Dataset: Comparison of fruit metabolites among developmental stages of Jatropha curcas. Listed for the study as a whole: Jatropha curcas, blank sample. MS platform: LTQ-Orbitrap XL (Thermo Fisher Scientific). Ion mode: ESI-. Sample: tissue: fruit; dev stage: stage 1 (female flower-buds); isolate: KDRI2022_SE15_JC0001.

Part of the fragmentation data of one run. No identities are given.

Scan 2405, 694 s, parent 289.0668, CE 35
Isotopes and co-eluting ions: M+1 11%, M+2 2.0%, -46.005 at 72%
major [over 15%]: [243.021]

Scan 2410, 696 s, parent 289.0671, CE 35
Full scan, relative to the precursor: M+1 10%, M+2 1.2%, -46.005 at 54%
major [over 15%]: [243.021]

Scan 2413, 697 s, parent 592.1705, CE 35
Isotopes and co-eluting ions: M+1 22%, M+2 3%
major [over 15%]: [348.018, 207.058, 304.079, 347.382]

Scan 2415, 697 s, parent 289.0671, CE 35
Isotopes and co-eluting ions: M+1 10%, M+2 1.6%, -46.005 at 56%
major [over 15%]: [243.015]

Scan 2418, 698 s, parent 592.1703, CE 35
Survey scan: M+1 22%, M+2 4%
major [over 15%]: [347.777, 207.017, 304.083]

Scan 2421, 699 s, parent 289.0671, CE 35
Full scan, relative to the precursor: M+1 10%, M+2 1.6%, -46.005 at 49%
major [over 15%]: [243.046]

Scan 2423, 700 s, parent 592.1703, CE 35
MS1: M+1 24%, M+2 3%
major [over 15%]: [347.807, 207.068, 304.051]

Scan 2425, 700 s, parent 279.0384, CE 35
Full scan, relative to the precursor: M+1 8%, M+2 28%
major [over 15%]: [243.092]
minor [up to 15%]: [111.060]

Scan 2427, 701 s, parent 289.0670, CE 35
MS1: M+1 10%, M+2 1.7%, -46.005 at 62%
major [over 15%]: [243.014]

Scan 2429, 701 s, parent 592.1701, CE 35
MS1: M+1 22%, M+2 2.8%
major [over 15%]: [348.022, 207.107, 304.096, 347.369]

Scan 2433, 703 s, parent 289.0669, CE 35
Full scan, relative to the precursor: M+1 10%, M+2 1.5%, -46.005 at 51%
major [over 15%]: [243.014]

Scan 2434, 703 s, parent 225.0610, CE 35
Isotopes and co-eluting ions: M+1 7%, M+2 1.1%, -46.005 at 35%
major [over 15%]: [179.026]

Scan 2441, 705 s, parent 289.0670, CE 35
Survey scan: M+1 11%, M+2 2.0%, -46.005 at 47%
major [over 15%]: [243.022]

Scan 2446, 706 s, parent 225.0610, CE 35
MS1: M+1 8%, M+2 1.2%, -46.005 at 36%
major [over 15%]: [178.993]

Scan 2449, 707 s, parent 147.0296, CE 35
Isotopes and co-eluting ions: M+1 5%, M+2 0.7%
major [over 15%]: [129.081, 85.023, 87.021, 100.963]
minor [up to 15%]: [103.070]

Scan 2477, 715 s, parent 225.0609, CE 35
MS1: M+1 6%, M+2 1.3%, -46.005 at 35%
major [over 15%]: [179.079]

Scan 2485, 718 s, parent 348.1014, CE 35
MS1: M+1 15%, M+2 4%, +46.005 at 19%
major [over 15%]: [207.051, 304.088]

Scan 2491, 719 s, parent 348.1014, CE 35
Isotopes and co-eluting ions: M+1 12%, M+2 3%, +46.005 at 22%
major [over 15%]: [207.039, 304.083]

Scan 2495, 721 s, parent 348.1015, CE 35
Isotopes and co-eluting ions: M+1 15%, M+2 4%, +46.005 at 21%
major [over 15%]: [207.026, 304.114]

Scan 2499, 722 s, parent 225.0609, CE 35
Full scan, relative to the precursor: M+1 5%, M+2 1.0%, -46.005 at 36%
major [over 15%]: [178.982]

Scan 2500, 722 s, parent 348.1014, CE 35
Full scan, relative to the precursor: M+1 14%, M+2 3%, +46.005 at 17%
major [over 15%]: [207.091, 304.041]

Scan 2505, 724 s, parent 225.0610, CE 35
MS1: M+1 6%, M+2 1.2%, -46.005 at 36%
major [over 15%]: [179.013]

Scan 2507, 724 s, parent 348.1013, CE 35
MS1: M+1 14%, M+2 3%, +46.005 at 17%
major [over 15%]: [207.040, 304.066]

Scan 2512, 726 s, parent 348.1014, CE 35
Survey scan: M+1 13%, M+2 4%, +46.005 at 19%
major [over 15%]: [207.076, 304.058]

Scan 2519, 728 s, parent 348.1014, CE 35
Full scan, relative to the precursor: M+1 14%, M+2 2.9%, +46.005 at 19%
major [over 15%]: [207.034, 304.012]

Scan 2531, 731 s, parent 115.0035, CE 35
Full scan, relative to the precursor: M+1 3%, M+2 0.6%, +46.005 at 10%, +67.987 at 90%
major [over 15%]: [71.030]

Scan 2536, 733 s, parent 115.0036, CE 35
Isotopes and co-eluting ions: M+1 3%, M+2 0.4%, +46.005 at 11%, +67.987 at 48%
major [over 15%]: [70.988]

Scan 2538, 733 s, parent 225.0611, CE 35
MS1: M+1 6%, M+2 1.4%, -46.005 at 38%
major [over 15%]: [179.019]

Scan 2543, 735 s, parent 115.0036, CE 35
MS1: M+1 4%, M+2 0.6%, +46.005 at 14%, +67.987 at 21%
major [over 15%]: [71.011]

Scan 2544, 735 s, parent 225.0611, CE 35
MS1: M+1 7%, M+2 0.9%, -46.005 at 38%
major [over 15%]: [179.036]

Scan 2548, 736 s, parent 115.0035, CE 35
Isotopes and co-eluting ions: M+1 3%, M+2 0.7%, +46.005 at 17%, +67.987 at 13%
major [over 15%]: [70.981]

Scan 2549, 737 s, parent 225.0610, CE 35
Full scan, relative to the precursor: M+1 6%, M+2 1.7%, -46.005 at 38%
major [over 15%]: [178.976]

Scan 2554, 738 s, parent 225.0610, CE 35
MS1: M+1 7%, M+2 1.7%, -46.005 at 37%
major [over 15%]: [178.966]

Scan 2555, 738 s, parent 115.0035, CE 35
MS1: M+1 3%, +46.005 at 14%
major [over 15%]: [70.981]

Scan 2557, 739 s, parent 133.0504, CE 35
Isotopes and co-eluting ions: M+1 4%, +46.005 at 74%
major [over 15%]: [89.042, 114.971, 87.034, 71.000]

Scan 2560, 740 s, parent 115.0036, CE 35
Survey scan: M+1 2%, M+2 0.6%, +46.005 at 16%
major [over 15%]: [71.000]

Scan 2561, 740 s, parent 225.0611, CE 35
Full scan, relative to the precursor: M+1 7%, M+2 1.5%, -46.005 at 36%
major [over 15%]: [179.016]

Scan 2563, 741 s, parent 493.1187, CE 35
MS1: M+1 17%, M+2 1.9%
major [over 15%]: [331.090]
minor [up to 15%]: [169.166]

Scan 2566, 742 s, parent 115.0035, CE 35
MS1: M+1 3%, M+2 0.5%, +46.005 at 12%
major [over 15%]: [70.971]

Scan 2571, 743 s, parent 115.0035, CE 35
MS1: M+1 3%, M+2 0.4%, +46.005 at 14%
major [over 15%]: [70.979]

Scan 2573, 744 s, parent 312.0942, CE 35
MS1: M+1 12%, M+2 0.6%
major [over 15%]: [266.020, 134.041, 265.350]

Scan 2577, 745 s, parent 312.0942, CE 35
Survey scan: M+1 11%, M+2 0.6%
major [over 15%]: [266.104, 134.054, 265.497]

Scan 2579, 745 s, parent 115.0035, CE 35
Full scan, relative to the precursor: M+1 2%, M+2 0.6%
major [over 15%]: [71.080]

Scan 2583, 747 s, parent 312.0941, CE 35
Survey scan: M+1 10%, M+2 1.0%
major [over 15%]: [265.885, 134.165]

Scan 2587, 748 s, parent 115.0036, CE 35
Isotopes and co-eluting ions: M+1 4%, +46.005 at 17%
major [over 15%]: [70.976]

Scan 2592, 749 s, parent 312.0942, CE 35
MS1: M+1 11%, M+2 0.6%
major [over 15%]: [265.988, 133.990]

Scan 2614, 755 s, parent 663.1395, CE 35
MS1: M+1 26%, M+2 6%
major [over 15%]: [331.064]

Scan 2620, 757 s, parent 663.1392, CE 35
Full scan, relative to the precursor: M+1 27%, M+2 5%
major [over 15%]: [331.069]

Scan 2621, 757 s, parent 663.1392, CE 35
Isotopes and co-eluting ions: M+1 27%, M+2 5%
major [over 15%]: [331.104, 332.078]

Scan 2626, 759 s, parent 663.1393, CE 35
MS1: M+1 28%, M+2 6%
major [over 15%]: [331.088]

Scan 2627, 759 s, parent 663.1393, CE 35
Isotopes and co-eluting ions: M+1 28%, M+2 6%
major [over 15%]: [331.055, 332.036]

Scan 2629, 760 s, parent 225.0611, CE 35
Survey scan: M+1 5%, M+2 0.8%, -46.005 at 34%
major [over 15%]: [178.968]

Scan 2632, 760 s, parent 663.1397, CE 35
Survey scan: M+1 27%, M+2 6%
major [over 15%]: [331.094]

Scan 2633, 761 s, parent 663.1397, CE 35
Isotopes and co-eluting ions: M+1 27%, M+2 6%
major [over 15%]: [331.062, 332.051]

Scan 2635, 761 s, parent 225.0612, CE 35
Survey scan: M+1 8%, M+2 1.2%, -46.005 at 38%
major [over 15%]: [178.987]

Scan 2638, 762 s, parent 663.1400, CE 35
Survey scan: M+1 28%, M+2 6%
major [over 15%]: [331.029]

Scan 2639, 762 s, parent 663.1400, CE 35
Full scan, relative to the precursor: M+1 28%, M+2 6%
major [over 15%]: [331.082]
minor [up to 15%]: [332.128]

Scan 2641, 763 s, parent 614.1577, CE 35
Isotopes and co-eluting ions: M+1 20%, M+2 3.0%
major [over 15%]: [331.072]

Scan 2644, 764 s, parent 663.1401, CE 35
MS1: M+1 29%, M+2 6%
major [over 15%]: [331.064]

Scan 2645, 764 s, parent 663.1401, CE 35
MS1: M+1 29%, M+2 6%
major [over 15%]: [331.065]
